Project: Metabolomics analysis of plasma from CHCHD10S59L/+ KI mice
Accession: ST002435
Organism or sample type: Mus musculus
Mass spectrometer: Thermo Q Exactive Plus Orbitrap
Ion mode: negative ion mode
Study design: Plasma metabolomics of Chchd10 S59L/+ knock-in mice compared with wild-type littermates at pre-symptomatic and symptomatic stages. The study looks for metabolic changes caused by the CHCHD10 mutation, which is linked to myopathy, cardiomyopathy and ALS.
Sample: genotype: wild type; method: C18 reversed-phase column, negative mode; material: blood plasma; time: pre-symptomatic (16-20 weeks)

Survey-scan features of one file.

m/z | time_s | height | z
595.829 | 48 | 3.6e5 | -
700.845 | 48 | 3.1e5 | -
736.885 | 48 | 3.1e5 | -
548.895 | 48 | 2.8e5 | -
652.923 | 48 | 2.7e5 | -
731.804 | 48 | 2.7e5 | -
241.092 | 48 | 2.6e5 | -
312.985 | 48 | 2.5e5 | -
479.919 | 48 | 2.5e5 | -
199.033 | 48 | 2.5e5 | -
568.961 | 48 | 2.4e5 | -
768.833 | 48 | 2.4e5 | -
715.830 | 48 | 2.4e5 | -
747.779 | 48 | 2.1e5 | -
631.868 | 48 | 1.9e5 | -
632.858 | 48 | 1.9e5 | -
547.907 | 48 | 1.9e5 | -
239.065 | 48 | 1.8e5 | -
686.870 | 48 | 1.6e5 | -
815.767 | 48 | 1.6e5 | -
448.960 | 48 | 1.1e6 | 1
432.986 | 48 | 7.2e5 | -
532.922 | 48 | 7.0e5 | 1
349.025 | 48 | 6.3e5 | -
584.935 | 48 | 5.5e5 | -
327.970 | 48 | 4.0e5 | -
259.983 | 48 | 3.9e5 | -
275.956 | 48 | 3.8e5 | -
752.859 | 48 | 3.3e5 | -
396.946 | 48 | 3.0e5 | -
663.817 | 48 | 2.8e5 | -
421.949 | 48 | 2.3e5 | -
382.971 | 48 | 2.2e5 | -
417.012 | 48 | 2.1e5 | -
375.892 | 48 | 2.1e5 | -
395.958 | 48 | 1.8e5 | -
405.975 | 48 | 1.7e5 | -
518.947 | 48 | 1.7e5 | -
573.899 | 48 | 1.6e5 | -
466.932 | 48 | 1.5e5 | -
